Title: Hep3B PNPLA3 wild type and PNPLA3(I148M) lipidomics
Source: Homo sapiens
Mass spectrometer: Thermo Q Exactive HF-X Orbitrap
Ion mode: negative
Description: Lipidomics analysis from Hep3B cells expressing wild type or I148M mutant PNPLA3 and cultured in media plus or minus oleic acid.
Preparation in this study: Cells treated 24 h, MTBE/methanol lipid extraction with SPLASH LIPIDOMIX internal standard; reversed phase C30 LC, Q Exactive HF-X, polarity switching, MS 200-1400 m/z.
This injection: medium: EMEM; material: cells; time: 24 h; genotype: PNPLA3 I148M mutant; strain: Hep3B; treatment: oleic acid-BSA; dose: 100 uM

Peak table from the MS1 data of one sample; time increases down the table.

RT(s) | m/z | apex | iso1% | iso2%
33 | 224.803 | 4.1e4 | - | -
44 | 210.884 | 1.1e5 | - | -
45 | 212.881 | 7.4e4 | - | -
51 | 242.943 | 1.8e5 | - | -
51 | 306.919 | 7.4e4 | - | -
51 | 238.931 | 6.3e4 | - | -
51 | 374.907 | 5.4e4 | - | -
51 | 217.976 | 5.1e4 | - | -
51 | 578.869 | 4.8e4 | - | -
51 | 646.856 | 4.3e4 | - | -
52 | 384.935 | 3.5e5 | 7 | -
52 | 452.923 | 2.3e5 | - | -
52 | 520.910 | 2.3e5 | 7 | -
52 | 588.898 | 2.0e5 | 7 | -
52 | 656.885 | 1.5e5 | - | -
52 | 724.873 | 1.1e5 | - | -
52 | 369.044 | 1.1e5 | 20 | -
52 | 226.966 | 8.8e4 | 13 | -
52 | 298.943 | 7.5e4 | - | -
52 | 310.931 | 7.2e4 | - | -
52 | 264.934 | 7.1e4 | - | -
52 | 231.992 | 6.7e4 | - | -
52 | 249.964 | 5.4e4 | - | -
52 | 202.928 | 5.3e4 | - | -
52 | 312.095 | 4.9e4 | - | -
52 | 604.872 | 4.8e4 | - | -
52 | 332.922 | 4.8e4 | - | -
52 | 400.909 | 4.5e4 | - | -
52 | 294.953 | 4.2e4 | - | -
52 | 510.881 | 3.9e4 | - | -
54 | 248.902 | 1.2e5 | - | -
55 | 792.861 | 5.5e4 | - | -
56 | 222.878 | 1.0e5 | - | -
56 | 351.124 | 9.7e4 | 26 | -
56 | 211.076 | 5.6e4 | - | -
56 | 216.879 | 5.4e4 | - | -
56 | 219.878 | 5.4e4 | - | -
56 | 219.049 | 4.8e4 | - | -
56 | 238.072 | 4.7e4 | - | -
56 | 239.092 | 4.7e4 | - | -
56 | 224.880 | 4.2e4 | - | -
57 | 411.160 | 3.1e5 | 24 | 4
57 | 447.134 | 2.1e5 | 20 | -
57 | 517.202 | 1.2e5 | 35 | 11
57 | 333.113 | 1.1e5 | 25 | -
57 | 543.073 | 9.0e4 | 34 | -
57 | 623.244 | 7.0e4 | 48 | -
57 | 220.877 | 6.5e4 | - | -
57 | 335.129 | 5.3e4 | 30 | -
57 | 221.878 | 4.1e4 | - | -
58 | 242.176 | 1.8e5 | 13 | -
58 | 211.097 | 1.2e5 | 13 | -
58 | 419.111 | 1.1e5 | 24 | -
58 | 525.153 | 7.3e4 | 50 | -
58 | 922.481 | 4.4e4 | 58 | -
58 | 514.893 | 4.1e4 | - | -
59 | 582.880 | 3.9e4 | - | -
60 | 679.135 | 3.9e4 | - | -
60 | 741.057 | 3.9e4 | 36 | -
61 | 285.077 | 1.5e5 | 20 | 7
62 | 295.155 | 1.1e5 | 18 | -
65 | 433.140 | 1.1e5 | 26 | -
65 | 258.077 | 5.0e4 | - | -
65 | 226.801 | 4.3e4 | - | -
65 | 423.164 | 9.3e4 | 22 | -
66 | 210.884 | 2.2e5 | - | -
66 | 214.879 | 4.1e4 | - | -
67 | 294.179 | 7.7e4 | 11 | -
67 | 224.803 | 6.7e4 | - | -
68 | 212.881 | 1.5e5 | - | -
69 | 297.153 | 2.6e5 | 17 | -
70 | 293.176 | 3.4e5 | - | -
70 | 236.105 | 6.7e4 | 20 | -
70 | 221.154 | 4.7e4 | 20 | -
72 | 239.129 | 2.2e5 | 14 | -
72 | 356.075 | 1.1e5 | 22 | -
72 | 376.068 | 5.9e4 | - | -
72 | 236.142 | 4.2e4 | - | -
73 | 262.075 | 4.8e4 | 13 | -
73 | 235.170 | 4.1e4 | - | -
74 | 387.287 | 1.5e5 | 18 | -
75 | 241.144 | 3.8e4 | - | -
76 | 309.174 | 3.4e5 | 16 | -
76 | 308.075 | 9.8e4 | 15 | -
77 | 243.160 | 4.5e4 | - | -
80 | 293.140 | 8.3e4 | 19 | -
80 | 389.159 | 3.9e4 | - | -
81 | 353.200 | 2.1e5 | 21 | 4
82 | 433.140 | 9.7e4 | 25 | -
83 | 397.226 | 1.0e5 | 24 | -
83 | 280.155 | 6.0e4 | - | -
84 | 388.156 | 1.4e5 | - | -
84 | 502.149 | 7.1e4 | 37 | -
90 | 233.154 | 6.2e4 | 22 | -
94 | 619.289 | 5.1e4 | 30 | -
96 | 555.273 | 1.2e5 | 42 | 9
96 | 315.254 | 5.5e4 | - | -
97 | 415.318 | 4.4e4 | 22 | -
98 | 353.200 | 2.9e5 | 17 | 4
98 | 221.154 | 4.9e4 | - | -
